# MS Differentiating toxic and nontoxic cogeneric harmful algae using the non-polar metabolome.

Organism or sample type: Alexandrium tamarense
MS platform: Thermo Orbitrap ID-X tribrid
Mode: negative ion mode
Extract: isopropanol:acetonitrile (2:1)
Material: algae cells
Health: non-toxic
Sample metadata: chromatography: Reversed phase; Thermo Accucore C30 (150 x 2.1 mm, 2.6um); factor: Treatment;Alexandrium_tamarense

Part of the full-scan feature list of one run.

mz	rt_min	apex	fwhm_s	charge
197.808	0.69	1.6e7	2	-
195.811	0.69	1.3e7	2	-
199.805	0.69	7.1e6	2	-
153.869	0.69	2.4e6	2	-
155.866	0.69	1.8e6	2	-
207.837	0.69	9.6e5	2	-
205.840	0.69	9.2e5	2	-
160.842	0.70	4.9e6	4	1
164.836	0.70	1.7e6	3	-
345.130	0.71	1.4e6	12	1
295.119	0.71	1.1e6	11	1
283.130	0.71	6.5e5	13	-
226.966	0.72	1.1e6	9	1
215.033	0.72	9.6e5	7	-
216.981	0.73	7.3e5	7	1
376.910	0.74	9.7e5	7	1
252.902	0.75	8.1e6	5	1
262.931	0.75	5.6e6	7	1
244.870	0.75	3.1e6	5	1
242.873	0.75	2.5e6	5	1
256.896	0.75	2.4e6	5	1
253.903	0.75	2.2e6	5	-
216.937	0.75	1.8e6	4	1
255.900	0.75	1.5e6	5	1
366.881	0.75	6.9e5	6	-
368.879	0.75	6.8e5	6	1
279.921	0.75	6.1e5	6	1
243.874	0.75	6.1e5	6	-
266.925	0.76	6.5e5	6	1
155.911	0.78	6.9e5	7	1
326.065	0.79	8.7e5	8	1
266.044	0.79	7.5e5	8	-
272.960	0.80	4.8e6	11	1
713.474	0.80	2.2e6	10	1
487.306	0.80	1.8e6	6	1
296.078	0.80	1.2e6	4	-
341.124	0.81	1.6e6	5	1
723.503	0.81	1.3e6	8	1
273.960	0.81	1.2e6	11	1
371.127	0.81	1.1e6	6	1
386.939	0.81	9.5e5	8	1
379.116	0.81	8.7e5	5	1
158.978	0.82	7.2e6	13	1
159.979	0.82	1.0e6	13	1
297.135	0.82	9.9e5	7	1
483.180	0.82	8.6e5	5	1
403.153	0.82	7.5e5	7	1
387.158	0.82	6.7e5	7	1
747.316	0.82	6.3e5	5	1
373.142	0.82	5.9e5	7	-
423.143	0.82	5.8e5	7	-
325.129	0.83	2.2e6	8	1
507.157	0.83	1.0e6	6	1
471.180	0.83	6.1e5	7	-
405.132	0.85	8.0e5	8	1
311.150	0.85	6.3e5	9	1
197.808	0.86	2.2e7	6	1
195.811	0.86	1.7e7	6	-
193.816	0.86	1.2e6	6	-
155.865	0.86	7.8e5	8	-
391.134	0.86	5.9e5	7	-
205.840	0.86	5.7e5	8	-
259.119	0.87	6.0e5	8	-
201.802	0.88	2.1e6	6	-
319.095	0.88	9.3e5	7	1
741.349	0.88	6.8e5	9	1
389.137	0.89	1.7e6	7	-
423.179	0.89	1.2e6	7	1
153.868	0.89	1.2e6	7	-
195.812	0.89	1.1e6	6	-
385.166	0.89	7.5e5	8	1
661.338	0.89	6.7e5	18	1
725.354	0.90	8.6e5	15	1
465.190	0.90	1.1e6	6	1
350.126	0.91	1.7e6	8	1
449.150	0.92	1.1e6	8	1
399.166	0.92	9.5e5	7	1
709.359	0.93	7.4e5	17	1
587.271	0.93	5.8e5	8	1
571.276	0.97	9.7e5	11	1
158.975	0.98	2.6e6	35	-
573.291	0.98	6.1e5	10	1
327.145	0.98	5.7e5	9	-
562.315	0.99	7.9e5	8	1
693.458	0.99	7.5e5	12	1
373.150	0.99	7.4e5	9	1
686.321	0.99	5.7e5	6	1
1113.708	1.09	5.9e5	22	1
351.181	1.10	6.4e5	8	1
293.176	1.11	8.2e5	8	1
197.808	1.15	1.2e6	3	-
195.811	1.15	9.6e5	3	-
199.805	1.15	6.2e5	3	-
269.130	1.17	8.1e5	7	1
431.184	1.18	2.1e6	9	1
197.808	1.21	1.0e6	2	-
195.811	1.21	6.9e5	2	-
717.334	1.24	8.9e6	9	1
723.375	1.28	5.9e5	14	-
562.956	1.29	6.8e5	7	-
265.148	1.30	3.5e6	9	1
673.344	1.30	6.3e5	9	1
787.337	1.30	5.7e5	9	-
719.349	1.32	3.2e7	9	1
709.321	1.32	8.7e5	9	-
297.153	1.33	5.9e6	11	1
985.517	1.36	6.9e5	24	1
623.268	1.37	2.4e6	8	1
527.254	1.37	7.9e5	9	1
557.286	1.38	2.4e6	8	-
293.213	1.42	1.1e6	8	1
1065.565	1.42	5.9e5	7	1
555.280	1.43	4.7e7	8	1
669.258	1.43	2.3e6	8	1
509.277	1.43	9.4e5	8	1
821.452	1.44	1.3e6	5	1
197.808	1.45	5.4e6	2	-
195.811	1.45	4.3e6	2	-
545.254	1.45	3.0e6	8	1
199.805	1.45	2.7e6	3	-
558.299	1.49	8.8e6	8	-
158.975	1.49	1.5e6	9	-
478.272	1.49	1.4e6	9	1
547.269	1.49	1.3e6	8	-
612.953	1.49	6.5e5	9	1
745.365	1.49	1.7e6	8	1
313.165	1.49	7.9e5	9	-
824.471	1.49	6.3e5	6	1
309.174	1.50	1.1e6	8	1
311.169	1.52	1.8e7	10	1
671.274	1.52	1.4e6	8	1
823.467	1.52	1.2e6	7	-
559.302	1.53	1.4e6	7	1
557.296	1.54	2.8e7	8	-
289.181	1.54	2.0e6	7	1
1018.632	1.55	7.0e5	6	1
625.284	1.56	2.4e6	8	1
506.334	1.57	2.5e7	7	1
542.747	1.58	5.4e6	7	1
540.749	1.58	3.8e6	7	1
538.751	1.58	9.1e5	7	1
446.313	1.58	8.8e5	7	1
967.669	1.58	5.7e5	6	1
546.743	1.59	8.4e5	7	1
343.227	1.61	1.4e6	9	1
353.200	1.62	7.1e5	8	1
421.227	1.66	8.6e5	5	1
158.975	1.67	7.1e5	2	-
895.434	1.67	6.6e5	9	1
662.950	1.68	2.2e6	7	1
1021.502	1.69	8.6e5	22	-
651.300	1.69	5.9e5	7	-
546.345	1.71	5.9e5	7	1
606.364	1.72	4.2e7	7	1
448.261	1.72	8.4e6	6	1
583.312	1.72	5.0e6	7	1
1167.732	1.72	1.0e6	5	1
365.248	1.73	1.3e6	6	1
562.253	1.73	8.2e5	7	1
293.180	1.73	1.6e6	8	1
886.551	1.73	7.6e5	6	1
325.184	1.75	1.9e7	8	1
559.312	1.75	7.1e5	7	1
197.808	1.76	1.3e6	3	-
666.386	1.76	1.1e6	4	1
195.811	1.76	1.0e6	3	-
577.301	1.76	7.3e5	6	1
509.298	1.80	3.7e6	6	1
1023.517	1.80	7.5e5	11	1
383.259	1.83	2.1e6	5	1
857.433	1.83	8.4e5	15	-
656.401	1.83	8.2e5	6	1
859.449	1.84	1.8e6	14	1
507.274	1.85	7.3e5	6	1
685.179	1.85	2.4e6	6	1
340.203	1.85	1.4e6	3	-
712.947	1.85	8.9e5	9	1
564.375	1.85	5.9e5	6	1
353.212	1.86	1.2e6	5	1
555.284	1.86	1.1e6	6	1
733.381	1.87	8.7e5	6	1
158.975	1.89	1.6e6	14	1
427.286	1.91	4.3e6	4	1
609.328	1.91	1.0e6	6	1
861.464	1.91	8.8e5	12	-
307.195	1.92	1.0e6	4	1
935.465	1.92	7.0e5	6	1
339.199	1.93	3.0e7	5	1
711.399	1.93	4.3e6	4	1
337.205	1.93	1.8e6	4	1
821.436	1.94	5.3e6	7	1
963.386	1.94	7.0e5	3	1
669.184	1.95	1.0e7	7	1
341.212	1.95	2.7e6	4	1
343.227	1.95	8.1e5	4	1
1158.552	1.97	7.1e5	3	1
381.243	1.97	3.3e6	5	1
367.228	1.97	2.4e6	4	1
588.375	1.99	1.2e6	5	1
509.290	1.99	7.5e5	4	1
602.352	1.99	6.0e5	6	1
534.366	2.00	1.1e8	5	1
1023.732	2.00	6.9e6	4	1
369.243	2.00	8.1e5	4	1
474.344	2.01	2.6e6	5	1
1164.722	2.01	9.1e5	4	1
524.337	2.01	8.2e5	5	1
1513.099	2.01	6.1e5	3	1
762.944	2.02	1.5e6	6	1
709.384	2.03	2.3e6	7	1
720.400	2.03	8.9e5	7	1
594.385	2.04	2.4e6	4	1
618.385	2.04	7.5e5	7	1
505.303	2.06	1.3e6	4	1
683.200	2.07	1.1e6	4	1
675.354	2.08	4.3e6	6	1
773.412	2.08	8.8e5	4	1
473.283	2.08	6.7e6	4	1
655.205	2.08	1.4e6	4	1
911.505	2.09	6.1e5	4	1
639.173	2.10	8.6e6	4	1
685.179	2.10	3.9e6	4	1
879.478	2.10	1.4e6	6	1
321.210	2.10	1.3e6	3	1
351.221	2.10	8.0e5	3	1
699.195	2.10	7.3e5	5	1
497.328	2.10	5.9e5	4	1
158.975	2.12	2.0e6	6	-
685.215	2.12	7.5e5	3	1
847.488	2.13	1.1e7	5	1
812.941	2.13	1.6e6	6	1
423.291	2.13	5.7e5	9	1
397.275	2.14	1.9e7	3	1
684.433	2.14	3.0e6	3	1
833.437	2.14	1.1e6	4	1
1005.507	2.15	9.4e5	6	1
845.470	2.16	1.8e6	7	-
835.452	2.17	5.0e7	4	1
861.467	2.17	9.9e5	11	1
838.451	2.17	7.4e5	4	1
681.296	2.17	6.4e5	4	1
537.329	2.18	1.9e6	4	1
747.367	2.18	1.1e6	6	2
989.512	2.19	5.0e6	4	1
961.517	2.19	8.1e5	6	1
1007.523	2.20	9.3e6	7	1
991.528	2.20	8.1e6	8	1
653.189	2.20	4.2e6	4	1
667.168	2.20	2.5e6	4	1
755.426	2.20	1.0e6	3	1
893.494	2.20	7.3e5	4	1
849.468	2.20	1.3e6	6	1
560.380	2.20	1.1e6	4	1
701.427	2.20	7.1e5	4	1
686.427	2.21	2.5e6	3	1
489.278	2.21	1.3e6	4	1
881.494	2.21	1.1e6	4	1
803.426	2.22	1.5e6	3	1
707.388	2.22	6.0e5	4	2
862.938	2.23	2.6e6	4	1
339.232	2.23	8.6e5	3	1
816.512	2.23	7.9e5	4	1
711.231	2.24	1.5e6	3	1
818.543	2.24	7.0e5	3	1
843.454	2.25	8.1e6	6	1
829.465	2.25	8.3e5	3	-
825.444	2.26	3.9e6	3	1
703.145	2.26	1.5e6	5	1
875.520	2.26	1.3e6	7	1
882.574	2.26	1.1e6	4	1
914.564	2.27	4.1e6	3	1
1025.489	2.27	9.1e5	8	1
845.469	2.29	9.1e6	7	1
827.459	2.29	8.8e6	8	1
892.579	2.30	5.8e5	4	-
829.475	2.31	8.2e6	7	1
1017.544	2.31	1.2e6	4	1
562.396	2.32	8.5e6	3	1
1035.554	2.32	2.3e6	8	1
1019.559	2.32	2.2e6	10	1
327.233	2.32	1.8e6	4	1
425.306	2.32	9.9e5	3	1
447.297	2.32	7.3e5	3	1
912.935	2.32	1.6e6	9	1
863.483	2.33	6.6e6	7	1
890.564	2.34	1.3e6	11	1
1037.566	2.36	1.3e6	3	1
954.632	2.36	1.1e6	4	1
894.541	2.36	9.8e5	7	1
1002.617	2.36	6.1e5	4	1
923.590	2.37	4.9e6	3	1
871.485	2.37	1.8e6	7	1
861.420	2.37	7.7e5	9	1
367.264	2.38	1.4e7	3	1
863.436	2.38	1.0e6	8	-
429.286	2.38	7.3e5	4	1
729.366	2.39	1.3e7	3	1
826.445	2.39	2.7e6	3	-
853.477	2.39	1.9e6	5	1
939.536	2.39	1.4e6	4	1
869.473	2.39	7.3e5	4	1
779.462	2.39	6.2e5	4	1
667.533	2.40	7.5e7	3	1
666.536	2.40	1.8e7	3	-
942.595	2.40	7.4e6	3	1
313.239	2.40	2.8e6	3	1
953.509	2.40	2.8e6	4	1
457.317	2.40	1.8e6	3	1
365.246	2.40	1.7e6	3	1
724.459	2.40	1.4e6	4	1
969.504	2.40	1.2e6	4	1
757.420	2.40	9.9e5	3	1
842.491	2.40	9.5e5	4	1
921.526	2.40	9.5e5	5	1
159.975	2.40	7.1e5	6	-
849.501	2.40	5.8e5	6	-
693.389	2.41	1.1e7	3	1
429.195	2.41	4.7e6	4	1
873.501	2.41	2.7e6	5	1
375.275	2.41	1.8e6	3	1
1012.929	2.42	1.5e6	6	1
891.515	2.42	1.3e6	6	1
158.975	2.43	6.4e6	6	1
844.543	2.43	2.8e6	3	1
857.506	2.43	2.2e6	5	1
855.490	2.43	2.2e6	7	1
899.585	2.43	7.6e5	4	1
552.392	2.43	6.0e5	3	1
590.369	2.43	5.9e5	3	1
714.462	2.43	5.6e5	3	1
959.566	2.43	1.9e6	3	1
1017.544	2.43	7.3e5	4	1
908.575	2.43	7.1e5	22	1
913.561	2.44	2.0e6	3	1
949.537	2.44	1.8e6	3	1
962.932	2.44	1.4e6	6	1
892.580	2.44	1.1e6	13	1
810.501	2.44	8.0e5	3	1
811.489	2.45	2.3e6	3	1
1073.544	2.45	9.5e5	3	1
825.444	2.46	7.8e5	3	-
842.422	2.48	2.7e6	3	1
948.585	2.48	1.9e6	7	1
841.580	2.48	6.3e5	6	1
932.590	2.49	2.0e6	7	1
701.402	2.50	1.5e6	4	1
848.553	2.50	1.4e6	7	1
845.470	2.50	7.2e5	4	1
832.558	2.51	2.0e6	6	1
403.264	2.51	7.9e5	3	1
1062.926	2.51	6.8e5	8	1
830.543	2.51	5.7e5	4	1
765.435	2.52	2.6e6	3	1
327.290	2.53	6.1e5	4	1
915.576	2.55	2.7e6	4	1
855.595	2.55	8.4e5	4	1
839.564	2.55	7.6e5	4	1
1075.560	2.55	7.3e5	3	1
876.585	2.55	9.6e5	8	1
499.365	2.55	7.2e5	4	1
695.404	2.56	7.8e6	3	1
783.436	2.57	3.4e6	4	1
973.516	2.59	7.1e7	4	1
757.420	2.59	9.4e6	3	1
976.526	2.59	3.2e6	3	1
1041.505	2.59	1.3e6	4	1
1902.036	2.59	7.9e5	3	1
963.489	2.59	7.8e5	4	1
872.538	2.61	1.0e6	3	1
1112.923	2.61	6.4e5	4	1
870.523	2.62	1.7e6	3	1
459.363	2.62	5.8e5	4	1
158.975	2.63	2.6e6	3	1
385.343	2.63	1.8e6	3	1
963.534	2.63	1.6e6	3	1
355.158	2.64	6.4e5	2	-
1043.520	2.65	1.6e6	7	-
929.528	2.66	1.2e6	5	1
975.531	2.67	2.7e8	5	1
1906.067	2.67	5.2e6	4	1
759.436	2.67	4.2e7	3	1
965.505	2.67	2.4e6	5	1
1860.062	2.67	1.6e6	4	1
1089.510	2.67	1.2e6	5	1
1689.972	2.67	1.1e6	3	1
1044.524	2.68	8.6e5	7	-
883.468	2.68	7.2e5	4	1
481.354	2.72	1.1e6	3	1
1022.658	2.72	1.1e6	3	1
723.595	2.73	1.3e7	3	1
722.599	2.73	3.3e6	3	-
433.333	2.73	8.0e5	3	1
729.433	2.73	7.3e5	3	1
913.601	2.73	6.5e5	3	1
841.580	2.73	5.9e5	3	1
158.975	2.74	3.7e6	4	1
799.465	2.74	3.4e6	4	1
403.307	2.74	1.8e6	3	1
457.227	2.74	1.7e6	2	-
393.278	2.74	1.4e6	3	1
